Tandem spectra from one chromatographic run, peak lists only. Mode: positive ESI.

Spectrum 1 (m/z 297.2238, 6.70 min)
MZ:100.972 | y:35
MZ:107.088 | y:33
MZ:109.103 | y:33
MZ:112.046 | y:38
MZ:132.865 | y:31
MZ:141.127 | y:34
MZ:147.028 | y:35
MZ:183.133 | y:56
MZ:233.226 | y:67
MZ:256.159 | y:31
MZ:257.240 | y:37
MZ:259.082 | y:40
MZ:261.217 | y:44
MZ:279.234 | y:100

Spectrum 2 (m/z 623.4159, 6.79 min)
MZ:58.963 | y:7
MZ:146.992 | y:10
MZ:151.073 | y:9
MZ:164.078 | y:9
MZ:166.100 | y:7
MZ:181.025 | y:8
MZ:221.116 | y:63
MZ:222.119 | y:15
MZ:237.136 | y:8
MZ:249.145 | y:8
MZ:307.228 | y:8
MZ:323.220 | y:100
MZ:324.224 | y:32
MZ:325.224 | y:10

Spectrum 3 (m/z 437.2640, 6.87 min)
MZ:149.096 | y:11
MZ:153.053 | y:14
MZ:179.104 | y:9
MZ:195.100 | y:8
MZ:221.115 | y:100
MZ:223.115 | y:12
MZ:265.154 | y:9
MZ:265.178 | y:13
MZ:289.069 | y:10
MZ:301.169 | y:9
MZ:305.212 | y:25
MZ:307.141 | y:8
MZ:315.175 | y:8
MZ:325.132 | y:10

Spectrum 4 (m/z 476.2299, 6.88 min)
MZ:103.056 | y:41
MZ:180.108 | y:45
MZ:197.014 | y:44
MZ:270.978 | y:40
MZ:278.210 | y:100
MZ:279.212 | y:40
MZ:343.145 | y:45
MZ:343.222 | y:53
MZ:368.078 | y:41
MZ:386.271 | y:50
MZ:409.235 | y:39
MZ:458.442 | y:40
MZ:474.249 | y:39
MZ:474.427 | y:51

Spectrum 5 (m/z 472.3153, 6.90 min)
MZ:185.063 | y:59
MZ:270.317 | y:55
MZ:285.138 | y:65
MZ:289.160 | y:58
MZ:317.900 | y:63
MZ:324.673 | y:60
MZ:336.904 | y:56
MZ:338.835 | y:62
MZ:377.292 | y:63
MZ:386.273 | y:62
MZ:403.235 | y:55
MZ:405.156 | y:100
MZ:429.773 | y:65
MZ:433.879 | y:73

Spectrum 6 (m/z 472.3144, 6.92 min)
MZ:103.066 | y:61
MZ:170.094 | y:55
MZ:189.198 | y:62
MZ:235.133 | y:58
MZ:257.250 | y:55
MZ:259.175 | y:54
MZ:282.263 | y:54
MZ:288.153 | y:65
MZ:333.106 | y:56
MZ:337.057 | y:67
MZ:370.146 | y:54
MZ:390.182 | y:71
MZ:392.240 | y:59
MZ:470.322 | y:100

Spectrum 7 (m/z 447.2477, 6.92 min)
MZ:128.111 | y:53
MZ:202.002 | y:48
MZ:263.233 | y:56
MZ:291.191 | y:48
MZ:315.199 | y:58
MZ:319.154 | y:50
MZ:320.114 | y:60
MZ:336.141 | y:56
MZ:361.208 | y:49
MZ:392.150 | y:61
MZ:400.320 | y:100
MZ:405.296 | y:48
MZ:445.146 | y:48
MZ:445.295 | y:55

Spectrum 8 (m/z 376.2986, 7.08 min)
MZ:75.005 | y:100
MZ:227.138 | y:81
MZ:231.087 | y:63
MZ:241.077 | y:78
MZ:255.126 | y:64
MZ:271.162 | y:75
MZ:285.158 | y:70
MZ:295.149 | y:77
MZ:345.715 | y:78
MZ:346.144 | y:72
MZ:354.033 | y:80
MZ:360.309 | y:67
MZ:373.226 | y:80
MZ:374.236 | y:67

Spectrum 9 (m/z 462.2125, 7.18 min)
MZ:97.066 | y:30
MZ:128.106 | y:25
MZ:207.168 | y:25
MZ:211.101 | y:28
MZ:248.079 | y:25
MZ:271.218 | y:29
MZ:347.178 | y:29
MZ:361.148 | y:26
MZ:395.150 | y:27
MZ:397.302 | y:26
MZ:422.180 | y:29
MZ:446.234 | y:27
MZ:452.531 | y:27
MZ:460.287 | y:100

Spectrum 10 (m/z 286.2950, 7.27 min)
MZ:111.080 | y:16
MZ:206.117 | y:19
MZ:209.189 | y:17
MZ:210.053 | y:20
MZ:217.116 | y:15
MZ:220.932 | y:15
MZ:225.059 | y:15
MZ:234.929 | y:22
MZ:245.135 | y:16
MZ:265.145 | y:16
MZ:267.086 | y:19
MZ:269.308 | y:15
MZ:284.296 | y:20
MZ:284.331 | y:100

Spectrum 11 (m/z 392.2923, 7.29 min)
MZ:99.020 | y:19
MZ:108.039 | y:18
MZ:177.129 | y:16
MZ:178.119 | y:40
MZ:206.154 | y:25
MZ:220.169 | y:31
MZ:220.965 | y:17
MZ:221.175 | y:100
MZ:222.184 | y:35
MZ:236.160 | y:33
MZ:249.208 | y:21
MZ:250.179 | y:38
MZ:374.302 | y:68
MZ:375.305 | y:22

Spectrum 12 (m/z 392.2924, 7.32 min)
MZ:179.130 | y:22
MZ:192.132 | y:23
MZ:193.144 | y:20
MZ:221.174 | y:100
MZ:222.182 | y:34
MZ:236.161 | y:29
MZ:237.169 | y:19
MZ:250.178 | y:42
MZ:251.179 | y:17
MZ:277.194 | y:22
MZ:290.207 | y:20
MZ:303.185 | y:17
MZ:374.306 | y:47
MZ:375.304 | y:28

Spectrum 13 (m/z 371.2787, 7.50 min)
MZ:111.042 | y:41
MZ:173.010 | y:47
MZ:179.071 | y:43
MZ:257.153 | y:49
MZ:268.160 | y:40
MZ:273.178 | y:100
MZ:274.189 | y:49
MZ:279.276 | y:44
MZ:282.160 | y:58
MZ:284.883 | y:45
MZ:327.243 | y:50
MZ:328.239 | y:45
MZ:353.259 | y:55
MZ:369.255 | y:43

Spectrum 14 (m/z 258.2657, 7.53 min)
MZ:95.086 | y:23
MZ:107.086 | y:24
MZ:148.034 | y:26
MZ:174.043 | y:26
MZ:174.153 | y:27
MZ:180.154 | y:23
MZ:184.128 | y:27
MZ:185.061 | y:28
MZ:201.170 | y:38
MZ:205.034 | y:24
MZ:208.181 | y:32
MZ:212.990 | y:26
MZ:223.962 | y:27
MZ:256.266 | y:100

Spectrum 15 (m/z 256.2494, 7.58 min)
MZ:102.093 | y:75
MZ:113.143 | y:71
MZ:114.061 | y:71
MZ:140.073 | y:68
MZ:157.080 | y:89
MZ:172.172 | y:72
MZ:173.959 | y:75
MZ:186.105 | y:68
MZ:203.911 | y:67
MZ:212.132 | y:100
MZ:214.214 | y:75
MZ:215.133 | y:71
MZ:219.778 | y:69
MZ:224.139 | y:85

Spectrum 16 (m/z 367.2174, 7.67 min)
MZ:100.075 | y:79
MZ:156.139 | y:83
MZ:203.062 | y:91
MZ:214.918 | y:97
MZ:251.129 | y:100
MZ:302.155 | y:79
MZ:303.126 | y:95
MZ:324.105 | y:81
MZ:333.057 | y:84
MZ:345.207 | y:90
MZ:346.180 | y:81
MZ:365.177 | y:86
MZ:365.259 | y:88
MZ:365.355 | y:84

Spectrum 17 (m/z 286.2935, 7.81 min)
MZ:83.995 | y:40
MZ:111.133 | y:42
MZ:135.056 | y:31
MZ:167.182 | y:27
MZ:168.053 | y:32
MZ:180.109 | y:31
MZ:216.929 | y:27
MZ:220.939 | y:27
MZ:221.152 | y:30
MZ:245.152 | y:38
MZ:253.195 | y:29
MZ:265.158 | y:31
MZ:268.299 | y:54
MZ:284.328 | y:100

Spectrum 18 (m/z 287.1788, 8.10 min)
MZ:78.072 | y:24
MZ:144.101 | y:26
MZ:146.119 | y:20
MZ:163.158 | y:19
MZ:165.832 | y:21
MZ:208.215 | y:20
MZ:225.224 | y:19
MZ:244.239 | y:100
MZ:245.230 | y:26
MZ:246.097 | y:21
MZ:256.154 | y:22
MZ:285.099 | y:23
MZ:285.123 | y:25
MZ:285.180 | y:20

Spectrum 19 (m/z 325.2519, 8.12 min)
MZ:210.931 | y:61
MZ:215.055 | y:58
MZ:243.233 | y:100
MZ:249.124 | y:59
MZ:279.207 | y:67
MZ:282.184 | y:92
MZ:285.298 | y:54
MZ:287.198 | y:70
MZ:287.233 | y:58
MZ:292.015 | y:54
MZ:298.232 | y:66
MZ:299.186 | y:79
MZ:306.748 | y:54
MZ:317.198 | y:72

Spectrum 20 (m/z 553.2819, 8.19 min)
MZ:158.037 | y:71
MZ:207.096 | y:73
MZ:209.118 | y:74
MZ:220.933 | y:68
MZ:226.948 | y:68
MZ:234.049 | y:79
MZ:288.912 | y:76
MZ:304.258 | y:80
MZ:314.304 | y:76
MZ:414.365 | y:89
MZ:425.673 | y:76
MZ:498.654 | y:92
MZ:551.341 | y:94
MZ:551.391 | y:100

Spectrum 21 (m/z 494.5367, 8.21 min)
MZ:158.964 | y:51
MZ:184.005 | y:47
MZ:226.951 | y:48
MZ:270.319 | y:85
MZ:288.919 | y:100
MZ:289.074 | y:42
MZ:292.069 | y:59
MZ:320.857 | y:46
MZ:357.153 | y:42
MZ:394.350 | y:46
MZ:417.157 | y:69
MZ:425.336 | y:47
MZ:427.212 | y:43
MZ:492.535 | y:41

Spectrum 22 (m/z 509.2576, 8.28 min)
MZ:140.144 | y:56
MZ:231.065 | y:66
MZ:243.938 | y:55
MZ:266.927 | y:72
MZ:296.996 | y:55
MZ:350.692 | y:52
MZ:379.411 | y:56
MZ:397.155 | y:100
MZ:459.744 | y:54
MZ:462.787 | y:54
MZ:463.258 | y:59
MZ:469.359 | y:60
MZ:477.807 | y:65
MZ:507.310 | y:82

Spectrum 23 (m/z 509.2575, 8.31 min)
MZ:171.046 | y:95
MZ:207.100 | y:75
MZ:214.119 | y:67
MZ:259.096 | y:80
MZ:295.155 | y:67
MZ:306.243 | y:72
MZ:341.203 | y:90
MZ:356.890 | y:70
MZ:365.211 | y:74
MZ:397.156 | y:67
MZ:397.185 | y:85
MZ:425.948 | y:69
MZ:483.806 | y:67
MZ:507.308 | y:100

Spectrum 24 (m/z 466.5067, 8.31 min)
MZ:145.034 | y:82
MZ:184.150 | y:82
MZ:229.084 | y:76
MZ:268.128 | y:82
MZ:271.088 | y:86
MZ:291.162 | y:76
MZ:324.994 | y:82
MZ:333.155 | y:92
MZ:373.121 | y:92
MZ:383.149 | y:84
MZ:392.853 | y:80
MZ:419.175 | y:84
MZ:444.284 | y:86
MZ:452.372 | y:100

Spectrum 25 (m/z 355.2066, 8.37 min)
MZ:162.944 | y:50
MZ:183.007 | y:48
MZ:254.993 | y:76
MZ:263.134 | y:51
MZ:282.117 | y:60
MZ:288.920 | y:100
MZ:314.300 | y:70
MZ:315.239 | y:52
MZ:325.209 | y:51
MZ:326.215 | y:59
MZ:329.767 | y:50
MZ:331.302 | y:49
MZ:331.823 | y:52
MZ:333.085 | y:54

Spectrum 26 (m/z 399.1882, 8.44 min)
MZ:150.132 | y:61
MZ:220.951 | y:90
MZ:243.072 | y:80
MZ:253.721 | y:63
MZ:257.012 | y:57
MZ:280.159 | y:56
MZ:281.219 | y:53
MZ:299.158 | y:51
MZ:315.216 | y:48
MZ:351.849 | y:48
MZ:355.251 | y:76
MZ:364.359 | y:100
MZ:364.402 | y:53
MZ:397.129 | y:54

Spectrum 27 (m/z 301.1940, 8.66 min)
MZ:118.093 | y:5
MZ:125.016 | y:6
MZ:131.099 | y:6
MZ:160.140 | y:5
MZ:167.142 | y:5
MZ:186.885 | y:6
MZ:239.245 | y:5
MZ:240.238 | y:15
MZ:257.249 | y:49
MZ:258.250 | y:100
MZ:259.254 | y:5
MZ:275.257 | y:14
MZ:276.260 | y:9
MZ:299.175 | y:10

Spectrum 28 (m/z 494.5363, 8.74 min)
MZ:47.070 | y:44
MZ:133.087 | y:45
MZ:169.030 | y:43
MZ:181.126 | y:54
MZ:193.122 | y:45
MZ:226.953 | y:75
MZ:241.159 | y:44
MZ:265.143 | y:46
MZ:288.924 | y:100
MZ:361.885 | y:45
MZ:362.934 | y:43
MZ:395.282 | y:50
MZ:434.181 | y:43
MZ:492.548 | y:53

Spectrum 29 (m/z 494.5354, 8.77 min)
MZ:158.971 | y:62
MZ:225.147 | y:60
MZ:226.950 | y:76
MZ:242.283 | y:100
MZ:270.182 | y:79
MZ:288.920 | y:91
MZ:333.264 | y:59
MZ:335.250 | y:69
MZ:359.888 | y:57
MZ:379.249 | y:70
MZ:415.277 | y:66
MZ:427.214 | y:57
MZ:492.140 | y:82
MZ:492.554 | y:85

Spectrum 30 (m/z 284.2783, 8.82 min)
MZ:59.004 | y:56
MZ:102.093 | y:53
MZ:114.091 | y:53
MZ:141.166 | y:51
MZ:145.017 | y:65
MZ:151.035 | y:64
MZ:156.142 | y:55
MZ:188.019 | y:58
MZ:192.006 | y:67
MZ:262.928 | y:69
MZ:265.902 | y:51
MZ:268.301 | y:100
MZ:269.254 | y:64
MZ:282.094 | y:57

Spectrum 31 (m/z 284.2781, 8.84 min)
MZ:85.929 | y:58
MZ:109.103 | y:78
MZ:165.010 | y:74
MZ:167.190 | y:55
MZ:211.064 | y:58
MZ:216.921 | y:55
MZ:218.085 | y:59
MZ:220.126 | y:60
MZ:233.192 | y:54
MZ:239.046 | y:71
MZ:239.243 | y:60
MZ:242.247 | y:68
MZ:247.241 | y:63
MZ:282.272 | y:100

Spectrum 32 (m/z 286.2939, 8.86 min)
MZ:109.103 | y:24
MZ:147.998 | y:26
MZ:198.961 | y:26
MZ:202.867 | y:25
MZ:220.940 | y:18
MZ:266.294 | y:22
MZ:268.304 | y:21
MZ:284.294 | y:100

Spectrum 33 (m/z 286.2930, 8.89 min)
MZ:79.025 | y:11
MZ:90.982 | y:11
MZ:99.112 | y:11
MZ:107.086 | y:15
MZ:135.052 | y:11
MZ:142.161 | y:11
MZ:205.058 | y:13
MZ:220.935 | y:12
MZ:242.025 | y:11
MZ:247.094 | y:11
MZ:264.893 | y:11
MZ:268.295 | y:23
MZ:269.175 | y:13
MZ:284.295 | y:100

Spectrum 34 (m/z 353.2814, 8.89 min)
MZ:111.004 | y:49
MZ:123.114 | y:59
MZ:126.024 | y:57
MZ:149.091 | y:83
MZ:152.071 | y:56
MZ:195.068 | y:50
MZ:239.127 | y:100
MZ:281.092 | y:54
MZ:287.963 | y:62
MZ:307.299 | y:59
MZ:315.873 | y:52
MZ:316.166 | y:57
MZ:328.166 | y:54
MZ:332.237 | y:50

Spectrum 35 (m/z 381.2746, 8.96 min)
MZ:106.949 | y:96
MZ:133.855 | y:59
MZ:158.065 | y:79
MZ:170.059 | y:59
MZ:171.119 | y:59
MZ:226.956 | y:64
MZ:297.201 | y:58
MZ:313.192 | y:54
MZ:314.211 | y:64
MZ:331.214 | y:89
MZ:340.224 | y:65
MZ:350.321 | y:54
MZ:365.345 | y:65
MZ:379.285 | y:100

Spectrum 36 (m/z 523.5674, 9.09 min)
MZ:196.101 | y:78
MZ:210.112 | y:86
MZ:239.162 | y:100
MZ:254.286 | y:90
MZ:256.270 | y:96
MZ:270.312 | y:84
MZ:320.870 | y:84
MZ:388.850 | y:92
MZ:437.280 | y:84
MZ:455.121 | y:92
MZ:496.934 | y:82
MZ:505.585 | y:90
MZ:506.525 | y:82
MZ:521.437 | y:86

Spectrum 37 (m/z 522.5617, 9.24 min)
MZ:133.087 | y:46
MZ:276.099 | y:46
MZ:276.185 | y:53
MZ:380.430 | y:44
MZ:390.859 | y:45
MZ:408.785 | y:42
MZ:479.270 | y:100
MZ:480.267 | y:80
MZ:481.279 | y:60
MZ:488.341 | y:51
MZ:503.370 | y:48
MZ:519.371 | y:47
MZ:520.336 | y:46
MZ:520.585 | y:57

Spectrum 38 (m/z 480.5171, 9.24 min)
MZ:151.077 | y:87
MZ:165.088 | y:67
MZ:199.074 | y:72
MZ:201.056 | y:67
MZ:207.124 | y:80
MZ:310.308 | y:74
MZ:326.900 | y:74
MZ:367.319 | y:100
MZ:372.197 | y:74
MZ:389.256 | y:67
MZ:394.467 | y:75
MZ:394.731 | y:81
MZ:408.777 | y:88
MZ:465.444 | y:72

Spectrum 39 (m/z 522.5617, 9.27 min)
MZ:158.967 | y:34
MZ:163.907 | y:34
MZ:171.081 | y:33
MZ:186.123 | y:30
MZ:207.102 | y:30
MZ:270.314 | y:39
MZ:321.126 | y:27
MZ:322.862 | y:28
MZ:389.841 | y:26
MZ:395.249 | y:30
MZ:481.252 | y:32
MZ:519.306 | y:33
MZ:520.331 | y:32
MZ:520.583 | y:100

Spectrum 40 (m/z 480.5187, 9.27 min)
MZ:153.055 | y:75
MZ:225.115 | y:87
MZ:235.173 | y:91
MZ:240.271 | y:80
MZ:314.215 | y:76
MZ:341.231 | y:76
MZ:397.131 | y:78
MZ:399.195 | y:76
MZ:425.355 | y:100
MZ:441.297 | y:89
MZ:464.521 | y:84
MZ:477.336 | y:75
MZ:478.019 | y:78
MZ:478.319 | y:78

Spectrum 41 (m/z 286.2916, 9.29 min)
MZ:111.119 | y:41
MZ:169.191 | y:35
MZ:265.873 | y:33
MZ:268.296 | y:45
MZ:269.186 | y:46
MZ:270.307 | y:53
MZ:284.061 | y:36
MZ:284.255 | y:38
MZ:284.293 | y:100
MZ:284.334 | y:30

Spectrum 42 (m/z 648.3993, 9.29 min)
MZ:226.953 | y:100
MZ:233.111 | y:87
MZ:241.114 | y:74
MZ:261.106 | y:80
MZ:306.893 | y:72
MZ:325.085 | y:72
MZ:351.290 | y:79
MZ:356.133 | y:92
MZ:389.243 | y:95
MZ:414.254 | y:80
MZ:578.362 | y:74
MZ:617.875 | y:77
MZ:632.481 | y:90
MZ:646.454 | y:75

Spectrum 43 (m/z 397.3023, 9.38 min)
MZ:123.047 | y:65
MZ:165.163 | y:70
MZ:187.109 | y:44
MZ:239.153 | y:43
MZ:295.920 | y:58
MZ:298.317 | y:100
MZ:340.673 | y:57
MZ:341.743 | y:64
MZ:357.156 | y:45
MZ:358.688 | y:42
MZ:378.315 | y:49
MZ:395.210 | y:43
MZ:395.362 | y:37

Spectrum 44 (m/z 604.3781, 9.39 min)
MZ:196.091 | y:76
MZ:200.949 | y:70
MZ:201.167 | y:68
MZ:219.170 | y:62
MZ:226.971 | y:82
MZ:230.044 | y:61
MZ:319.240 | y:61
MZ:345.132 | y:62
MZ:362.936 | y:64
MZ:371.151 | y:69
MZ:398.890 | y:100
MZ:584.408 | y:61
MZ:589.460 | y:74
MZ:602.615 | y:69

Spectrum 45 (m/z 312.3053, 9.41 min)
MZ:49.062 | y:66
MZ:130.907 | y:59
MZ:175.953 | y:51
MZ:203.030 | y:59
MZ:213.104 | y:48
MZ:228.147 | y:55
MZ:231.081 | y:59
MZ:262.898 | y:54
MZ:269.302 | y:61
MZ:272.308 | y:56
MZ:280.181 | y:55
MZ:310.133 | y:100
MZ:310.173 | y:52
MZ:310.310 | y:99

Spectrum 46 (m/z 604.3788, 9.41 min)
MZ:128.952 | y:67
MZ:163.088 | y:71
MZ:191.113 | y:81
MZ:202.127 | y:65
MZ:245.073 | y:63
MZ:330.913 | y:70
MZ:339.228 | y:67
MZ:344.131 | y:78
MZ:378.838 | y:65
MZ:430.908 | y:100
MZ:472.356 | y:65
MZ:503.331 | y:78
MZ:504.336 | y:76
MZ:602.393 | y:89

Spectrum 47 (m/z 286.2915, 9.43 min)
MZ:145.028 | y:47
MZ:155.063 | y:53
MZ:164.989 | y:47
MZ:166.868 | y:50
MZ:169.109 | y:50
MZ:188.968 | y:49
MZ:220.936 | y:48
MZ:222.171 | y:50
MZ:227.109 | y:58
MZ:243.223 | y:52
MZ:263.153 | y:51
MZ:268.959 | y:48
MZ:284.297 | y:100
MZ:284.330 | y:55

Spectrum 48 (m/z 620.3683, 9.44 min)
MZ:261.188 | y:100
MZ:263.147 | y:90
MZ:268.975 | y:87
MZ:278.894 | y:94
MZ:290.215 | y:90
MZ:352.946 | y:98
MZ:382.301 | y:90
MZ:538.854 | y:90
MZ:545.265 | y:87
MZ:573.328 | y:98
MZ:582.833 | y:94
MZ:617.935 | y:94
MZ:618.437 | y:98
MZ:618.496 | y:100

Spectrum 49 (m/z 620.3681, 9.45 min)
MZ:188.108 | y:29
MZ:216.926 | y:29
MZ:223.936 | y:32
MZ:231.148 | y:28
MZ:261.066 | y:32
MZ:261.104 | y:32
MZ:263.123 | y:51
MZ:277.133 | y:28
MZ:289.189 | y:31
MZ:405.295 | y:28
MZ:462.352 | y:28
MZ:617.431 | y:74
MZ:617.927 | y:50
MZ:618.427 | y:100

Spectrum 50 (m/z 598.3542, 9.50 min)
MZ:176.031 | y:62
MZ:210.103 | y:79
MZ:226.954 | y:96
MZ:273.127 | y:69
MZ:309.211 | y:75
MZ:328.819 | y:62
MZ:352.312 | y:62
MZ:362.919 | y:69
MZ:483.139 | y:63
MZ:512.399 | y:65
MZ:558.584 | y:61
MZ:595.374 | y:83
MZ:595.849 | y:65
MZ:595.924 | y:100

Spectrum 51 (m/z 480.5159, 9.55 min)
MZ:123.120 | y:70
MZ:135.116 | y:78
MZ:143.034 | y:75
MZ:165.169 | y:68
MZ:232.126 | y:85
MZ:236.142 | y:92
MZ:242.282 | y:75
MZ:364.797 | y:95
MZ:365.348 | y:72
MZ:371.147 | y:75
MZ:414.792 | y:80
MZ:441.329 | y:100
MZ:478.316 | y:88
MZ:478.429 | y:80

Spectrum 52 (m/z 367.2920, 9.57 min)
MZ:171.970 | y:34
MZ:182.896 | y:33
MZ:186.882 | y:33
MZ:203.039 | y:36
MZ:226.282 | y:34
MZ:281.779 | y:37
MZ:292.082 | y:30
MZ:301.229 | y:31
MZ:324.829 | y:35
MZ:328.237 | y:37
MZ:364.820 | y:44
MZ:365.144 | y:100
MZ:365.321 | y:30
MZ:365.778 | y:31

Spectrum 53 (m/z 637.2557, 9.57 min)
MZ:158.963 | y:28
MZ:226.950 | y:50
MZ:362.924 | y:48
MZ:430.906 | y:25
MZ:476.212 | y:28
MZ:479.240 | y:28
MZ:559.268 | y:100
MZ:560.268 | y:31
MZ:562.276 | y:28
MZ:573.245 | y:25
MZ:587.263 | y:40
MZ:588.273 | y:30
MZ:619.290 | y:29
MZ:620.297 | y:30

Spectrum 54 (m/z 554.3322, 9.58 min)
MZ:167.143 | y:63
MZ:173.165 | y:47
MZ:182.082 | y:57
MZ:213.014 | y:72
MZ:298.174 | y:57
MZ:306.208 | y:50
MZ:357.902 | y:51
MZ:508.348 | y:71
MZ:531.320 | y:63
MZ:543.376 | y:48
MZ:551.449 | y:51
MZ:551.624 | y:72
MZ:551.823 | y:55
MZ:551.895 | y:100

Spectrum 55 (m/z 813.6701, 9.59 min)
MZ:202.093 | y:6
MZ:226.951 | y:19
MZ:240.044 | y:8
MZ:300.166 | y:7
MZ:305.168 | y:6
MZ:367.317 | y:100
MZ:368.322 | y:30
MZ:369.320 | y:9
MZ:372.172 | y:8
MZ:469.401 | y:7
MZ:471.405 | y:7
MZ:473.404 | y:7
MZ:489.342 | y:6
MZ:645.517 | y:7

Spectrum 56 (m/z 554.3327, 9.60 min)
MZ:151.110 | y:84
MZ:158.960 | y:81
MZ:200.949 | y:74
MZ:284.240 | y:71
MZ:334.187 | y:78
MZ:366.204 | y:90
MZ:366.269 | y:88
MZ:402.819 | y:100
MZ:429.273 | y:72
MZ:468.300 | y:76
MZ:499.340 | y:72
MZ:551.888 | y:74
MZ:552.391 | y:97
MZ:552.430 | y:72

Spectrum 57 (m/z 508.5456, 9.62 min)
MZ:116.109 | y:69
MZ:144.978 | y:63
MZ:177.130 | y:82
MZ:256.297 | y:100
MZ:284.337 | y:65
MZ:306.893 | y:60
MZ:338.339 | y:71
MZ:358.309 | y:66
MZ:371.164 | y:69
MZ:441.471 | y:94
MZ:465.274 | y:68
MZ:465.373 | y:69
MZ:490.461 | y:68
MZ:505.472 | y:63

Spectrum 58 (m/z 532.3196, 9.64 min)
MZ:115.111 | y:50
MZ:188.100 | y:46
MZ:226.949 | y:50
MZ:233.170 | y:43
MZ:292.232 | y:47
MZ:315.194 | y:43
MZ:349.903 | y:56
MZ:395.216 | y:50
MZ:404.230 | y:58
MZ:406.249 | y:48
MZ:465.210 | y:61
MZ:521.371 | y:45
MZ:529.369 | y:100
MZ:530.529 | y:53

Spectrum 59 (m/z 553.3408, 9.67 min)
MZ:177.106 | y:42
MZ:210.111 | y:40
MZ:231.115 | y:40
MZ:251.166 | y:53
MZ:281.155 | y:39
MZ:285.183 | y:42
MZ:375.253 | y:50
MZ:418.348 | y:40
MZ:550.342 | y:60
MZ:550.627 | y:100
MZ:551.361 | y:81
MZ:551.495 | y:55
MZ:551.626 | y:60
MZ:551.701 | y:58

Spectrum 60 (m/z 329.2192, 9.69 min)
MZ:203.033 | y:44
MZ:220.093 | y:55
MZ:233.115 | y:37
MZ:243.882 | y:34
MZ:249.183 | y:34
MZ:285.277 | y:100
MZ:286.161 | y:33
MZ:286.281 | y:91
MZ:287.314 | y:66
MZ:302.106 | y:33
MZ:306.152 | y:34
MZ:308.905 | y:49
MZ:327.349 | y:34
MZ:327.387 | y:43

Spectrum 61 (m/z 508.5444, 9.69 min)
MZ:66.067 | y:50
MZ:166.082 | y:62
MZ:188.102 | y:100
MZ:210.114 | y:54
MZ:261.114 | y:49
MZ:268.300 | y:62
MZ:269.243 | y:51
MZ:359.254 | y:55
MZ:410.478 | y:55
MZ:443.441 | y:58
MZ:493.434 | y:62
MZ:505.340 | y:54
MZ:505.776 | y:70
MZ:506.560 | y:92

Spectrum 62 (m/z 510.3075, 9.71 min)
MZ:154.040 | y:4
MZ:158.965 | y:5
MZ:205.026 | y:4
MZ:211.125 | y:4
MZ:220.942 | y:4
MZ:328.173 | y:4
MZ:373.706 | y:4
MZ:410.462 | y:5
MZ:469.407 | y:5
MZ:479.254 | y:4
MZ:499.343 | y:4
MZ:505.880 | y:4
MZ:508.580 | y:100
MZ:508.797 | y:4

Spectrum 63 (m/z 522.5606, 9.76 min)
MZ:135.051 | y:33
MZ:150.102 | y:26
MZ:182.897 | y:45
MZ:251.129 | y:27
MZ:268.304 | y:26
MZ:270.312 | y:29
MZ:282.284 | y:27
MZ:294.212 | y:25
MZ:445.414 | y:25
MZ:451.215 | y:26
MZ:488.828 | y:25
MZ:495.799 | y:29
MZ:496.814 | y:28
MZ:520.578 | y:100

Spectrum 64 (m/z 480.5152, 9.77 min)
MZ:131.069 | y:38
MZ:132.989 | y:41
MZ:159.971 | y:34
MZ:168.066 | y:34
MZ:221.122 | y:33
MZ:226.954 | y:35
MZ:243.295 | y:44
MZ:305.280 | y:34
MZ:395.418 | y:43
MZ:467.987 | y:34
MZ:477.174 | y:42
MZ:477.322 | y:100
MZ:478.320 | y:52
MZ:478.497 | y:38

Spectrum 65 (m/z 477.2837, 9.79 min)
MZ:125.135 | y:25
MZ:262.921 | y:24
MZ:291.182 | y:30
MZ:338.299 | y:25
MZ:339.339 | y:25
MZ:347.254 | y:26
MZ:367.172 | y:30
MZ:367.344 | y:42
MZ:367.371 | y:32
MZ:394.445 | y:28
MZ:417.308 | y:40
MZ:418.301 | y:25
MZ:454.255 | y:29
MZ:475.319 | y:100

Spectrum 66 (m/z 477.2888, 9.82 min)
MZ:144.081 | y:46
MZ:149.043 | y:37
MZ:191.138 | y:36
MZ:191.201 | y:39
MZ:194.159 | y:45
MZ:243.289 | y:41
MZ:256.296 | y:41
MZ:362.183 | y:37
MZ:390.346 | y:42
MZ:453.326 | y:39
MZ:474.291 | y:46
MZ:474.816 | y:40
MZ:475.237 | y:42
MZ:475.320 | y:100

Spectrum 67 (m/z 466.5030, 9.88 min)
MZ:133.083 | y:84
MZ:146.117 | y:89
MZ:162.981 | y:78
MZ:184.890 | y:93
MZ:240.885 | y:84
MZ:242.290 | y:100
MZ:270.310 | y:89
MZ:303.189 | y:76
MZ:306.970 | y:100
MZ:329.253 | y:91
MZ:357.140 | y:100
MZ:381.110 | y:76
MZ:390.344 | y:85
MZ:397.226 | y:85

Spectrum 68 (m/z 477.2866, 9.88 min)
MZ:125.060 | y:50
MZ:135.041 | y:37
MZ:153.057 | y:48
MZ:154.056 | y:46
MZ:171.065 | y:49
MZ:270.311 | y:37
MZ:271.241 | y:37
MZ:343.190 | y:35
MZ:348.704 | y:42
MZ:351.201 | y:43
MZ:423.703 | y:59
MZ:444.299 | y:47
MZ:475.334 | y:100
MZ:475.499 | y:42

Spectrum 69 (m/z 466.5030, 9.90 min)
MZ:158.967 | y:96
MZ:243.937 | y:60
MZ:290.126 | y:64
MZ:339.041 | y:63
MZ:342.199 | y:65
MZ:352.803 | y:63
MZ:360.215 | y:59
MZ:386.888 | y:80
MZ:427.356 | y:57
MZ:444.098 | y:63
MZ:449.452 | y:69
MZ:459.245 | y:61
MZ:463.776 | y:100
MZ:464.380 | y:65

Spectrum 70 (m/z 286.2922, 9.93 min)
MZ:90.939 | y:21
MZ:98.097 | y:19
MZ:144.097 | y:22
MZ:176.061 | y:17
MZ:230.866 | y:22
MZ:245.891 | y:26
MZ:284.295 | y:100
MZ:284.329 | y:31

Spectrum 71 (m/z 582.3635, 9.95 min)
MZ:184.884 | y:59
MZ:214.153 | y:78
MZ:243.179 | y:74
MZ:264.131 | y:62
MZ:306.890 | y:67
MZ:308.891 | y:77
MZ:379.232 | y:70
MZ:391.028 | y:59
MZ:444.861 | y:61
MZ:447.109 | y:97
MZ:505.264 | y:59
MZ:550.344 | y:62
MZ:579.938 | y:68
MZ:580.425 | y:100

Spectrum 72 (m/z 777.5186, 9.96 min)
MZ:183.213 | y:56
MZ:200.098 | y:53
MZ:227.959 | y:54
MZ:288.931 | y:66
MZ:424.904 | y:51
MZ:464.899 | y:53
MZ:572.864 | y:61
MZ:635.458 | y:49
MZ:641.164 | y:60
MZ:666.500 | y:54
MZ:699.339 | y:56
MZ:767.061 | y:57
MZ:773.854 | y:49
MZ:774.853 | y:100

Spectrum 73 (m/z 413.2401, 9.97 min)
MZ:111.114 | y:14
MZ:123.084 | y:14
MZ:226.946 | y:14
MZ:252.877 | y:14
MZ:301.139 | y:31
MZ:343.130 | y:16
MZ:344.669 | y:14
MZ:371.171 | y:13
MZ:371.223 | y:14
MZ:375.818 | y:15
MZ:400.225 | y:18
MZ:410.471 | y:100
MZ:411.307 | y:30
MZ:411.479 | y:63

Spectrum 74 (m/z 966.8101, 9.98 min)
MZ:200.957 | y:4
MZ:226.955 | y:6
MZ:228.011 | y:4
MZ:350.765 | y:4
MZ:494.564 | y:100
MZ:494.709 | y:4
MZ:495.298 | y:45
MZ:495.570 | y:44
MZ:496.299 | y:10
MZ:496.570 | y:8
MZ:497.309 | y:9
MZ:791.449 | y:4
MZ:831.129 | y:4
MZ:871.785 | y:4

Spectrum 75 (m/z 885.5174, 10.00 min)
MZ:226.954 | y:7
MZ:301.176 | y:5
MZ:315.196 | y:5
MZ:410.468 | y:14
MZ:411.477 | y:6
MZ:413.266 | y:39
MZ:414.271 | y:11
MZ:494.564 | y:57
MZ:495.299 | y:100
MZ:495.567 | y:28
MZ:496.302 | y:28
MZ:496.575 | y:8
MZ:497.307 | y:14
MZ:550.415 | y:5

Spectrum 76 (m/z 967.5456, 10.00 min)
MZ:226.954 | y:4
MZ:293.208 | y:3
MZ:294.939 | y:2
MZ:392.840 | y:2
MZ:494.566 | y:100
MZ:495.299 | y:64
MZ:495.371 | y:2
MZ:495.570 | y:35
MZ:496.302 | y:15
MZ:496.571 | y:8
MZ:498.933 | y:2
MZ:536.571 | y:2
MZ:654.768 | y:2
MZ:897.517 | y:2

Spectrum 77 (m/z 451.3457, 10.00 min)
MZ:107.966 | y:20
MZ:164.106 | y:19
MZ:173.132 | y:20
MZ:181.060 | y:19
MZ:261.017 | y:20
MZ:329.243 | y:23
MZ:347.297 | y:24
MZ:381.285 | y:20
MZ:413.267 | y:100
MZ:413.344 | y:20
MZ:414.272 | y:42
MZ:445.865 | y:23
MZ:449.327 | y:21
MZ:449.356 | y:29

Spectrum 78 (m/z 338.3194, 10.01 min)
MZ:97.108 | y:28
MZ:125.106 | y:25
MZ:139.073 | y:25
MZ:148.125 | y:30
MZ:156.135 | y:21
MZ:168.178 | y:33
MZ:198.190 | y:24
MZ:212.209 | y:22
MZ:240.278 | y:22
MZ:254.249 | y:35
MZ:283.290 | y:23
MZ:298.320 | y:31
MZ:303.303 | y:100
MZ:321.314 | y:66

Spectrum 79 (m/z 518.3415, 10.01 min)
MZ:130.159 | y:14
MZ:136.077 | y:14
MZ:174.047 | y:10
MZ:246.858 | y:12
MZ:306.133 | y:29
MZ:331.249 | y:15
MZ:417.258 | y:15
MZ:418.263 | y:12
MZ:451.375 | y:100
MZ:452.382 | y:41
MZ:473.318 | y:52
MZ:474.319 | y:13
MZ:515.363 | y:19
MZ:518.337 | y:23

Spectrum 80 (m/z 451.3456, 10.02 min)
MZ:205.039 | y:15
MZ:205.125 | y:14
MZ:210.119 | y:13
MZ:259.029 | y:23
MZ:279.998 | y:16
MZ:356.768 | y:14
MZ:360.268 | y:16
MZ:369.141 | y:14
MZ:384.203 | y:17
MZ:403.804 | y:14
MZ:407.331 | y:24
MZ:413.264 | y:100
MZ:413.340 | y:14
MZ:449.345 | y:16

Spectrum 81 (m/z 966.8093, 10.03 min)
MZ:226.953 | y:14
MZ:254.224 | y:7
MZ:288.911 | y:7
MZ:348.095 | y:7
MZ:362.921 | y:7
MZ:420.890 | y:8
MZ:491.247 | y:9
MZ:494.563 | y:100
MZ:495.296 | y:26
MZ:495.565 | y:43
MZ:496.305 | y:18
MZ:496.565 | y:9
MZ:859.061 | y:8
MZ:947.725 | y:7

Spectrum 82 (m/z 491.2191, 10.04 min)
MZ:226.950 | y:33
MZ:242.285 | y:51
MZ:242.844 | y:18
MZ:243.850 | y:18
MZ:270.318 | y:26
MZ:295.034 | y:20
MZ:391.275 | y:20
MZ:392.276 | y:23
MZ:409.325 | y:30
MZ:473.313 | y:18
MZ:488.326 | y:46
MZ:488.768 | y:24
MZ:489.255 | y:100
MZ:489.335 | y:27

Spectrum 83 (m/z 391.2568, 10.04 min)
MZ:109.102 | y:32
MZ:114.138 | y:36
MZ:131.086 | y:43
MZ:132.093 | y:51
MZ:149.022 | y:100
MZ:167.009 | y:42
MZ:168.039 | y:34
MZ:184.889 | y:60
MZ:272.218 | y:32
MZ:276.036 | y:35
MZ:279.155 | y:64
MZ:320.870 | y:38
MZ:348.325 | y:32
MZ:389.157 | y:32

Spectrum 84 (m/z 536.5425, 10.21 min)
MZ:105.129 | y:58
MZ:117.968 | y:58
MZ:190.870 | y:58
MZ:283.246 | y:50
MZ:284.294 | y:63
MZ:320.284 | y:51
MZ:332.946 | y:49
MZ:336.922 | y:51
MZ:439.350 | y:57
MZ:467.962 | y:50
MZ:495.303 | y:100
MZ:496.284 | y:81
MZ:516.072 | y:54
MZ:533.440 | y:58

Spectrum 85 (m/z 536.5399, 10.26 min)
MZ:209.081 | y:20
MZ:242.924 | y:20
MZ:244.841 | y:27
MZ:270.317 | y:21
MZ:284.307 | y:65
MZ:285.299 | y:26
MZ:371.165 | y:24
MZ:469.366 | y:21
MZ:470.349 | y:21
MZ:495.296 | y:100
MZ:496.295 | y:20
MZ:521.556 | y:24
MZ:533.327 | y:51
MZ:533.363 | y:23

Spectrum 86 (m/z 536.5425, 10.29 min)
MZ:88.073 | y:50
MZ:173.135 | y:50
MZ:277.708 | y:61
MZ:284.293 | y:93
MZ:286.301 | y:51
MZ:374.303 | y:47
MZ:420.354 | y:50
MZ:432.070 | y:45
MZ:489.198 | y:45
MZ:495.298 | y:100
MZ:496.303 | y:65
MZ:525.973 | y:45
MZ:532.868 | y:48
MZ:534.596 | y:52

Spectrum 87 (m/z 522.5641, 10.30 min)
MZ:164.202 | y:21
MZ:184.888 | y:39
MZ:226.953 | y:35
MZ:252.878 | y:23
MZ:271.310 | y:22
MZ:319.946 | y:21
MZ:371.237 | y:21
MZ:388.859 | y:64
MZ:395.304 | y:22
MZ:450.341 | y:20
MZ:474.804 | y:21
MZ:515.665 | y:23
MZ:519.366 | y:25
MZ:520.576 | y:100

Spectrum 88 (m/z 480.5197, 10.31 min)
MZ:99.047 | y:37
MZ:214.257 | y:42
MZ:228.271 | y:100
MZ:285.305 | y:43
MZ:346.859 | y:57
MZ:435.177 | y:39
MZ:439.288 | y:39
MZ:455.418 | y:42
MZ:458.178 | y:48
MZ:476.475 | y:55
MZ:477.334 | y:45
MZ:477.474 | y:59
MZ:478.410 | y:42
MZ:478.771 | y:38

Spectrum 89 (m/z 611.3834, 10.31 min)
MZ:95.091 | y:55
MZ:200.955 | y:100
MZ:226.949 | y:52
MZ:237.150 | y:42
MZ:270.847 | y:41
MZ:301.227 | y:49
MZ:311.996 | y:40
MZ:320.228 | y:40
MZ:320.857 | y:55
MZ:320.951 | y:49
MZ:330.239 | y:40
MZ:577.864 | y:42
MZ:589.405 | y:50
MZ:608.934 | y:44

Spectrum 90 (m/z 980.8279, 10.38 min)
MZ:158.964 | y:9
MZ:226.949 | y:15
MZ:347.782 | y:8
MZ:362.924 | y:9
MZ:420.885 | y:10
MZ:430.914 | y:8
MZ:441.298 | y:10
MZ:444.029 | y:8
MZ:494.565 | y:100
MZ:495.571 | y:39
MZ:682.267 | y:8
MZ:702.877 | y:8
MZ:915.017 | y:8
MZ:946.802 | y:8

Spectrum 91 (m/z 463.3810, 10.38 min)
MZ:202.879 | y:57
MZ:220.003 | y:80
MZ:226.913 | y:62
MZ:226.960 | y:93
MZ:242.288 | y:86
MZ:301.164 | y:68
MZ:386.308 | y:64
MZ:428.219 | y:88
MZ:435.783 | y:91
MZ:460.805 | y:66
MZ:461.185 | y:70
MZ:461.309 | y:80
MZ:461.394 | y:100

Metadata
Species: Cyanobacteria
MS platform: maXis
Preparation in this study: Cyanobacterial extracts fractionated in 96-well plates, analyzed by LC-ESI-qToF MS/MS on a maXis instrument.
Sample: method: LC-ESI-qToF MS/MS, maXis
Study: Cyanobacteria
Accession: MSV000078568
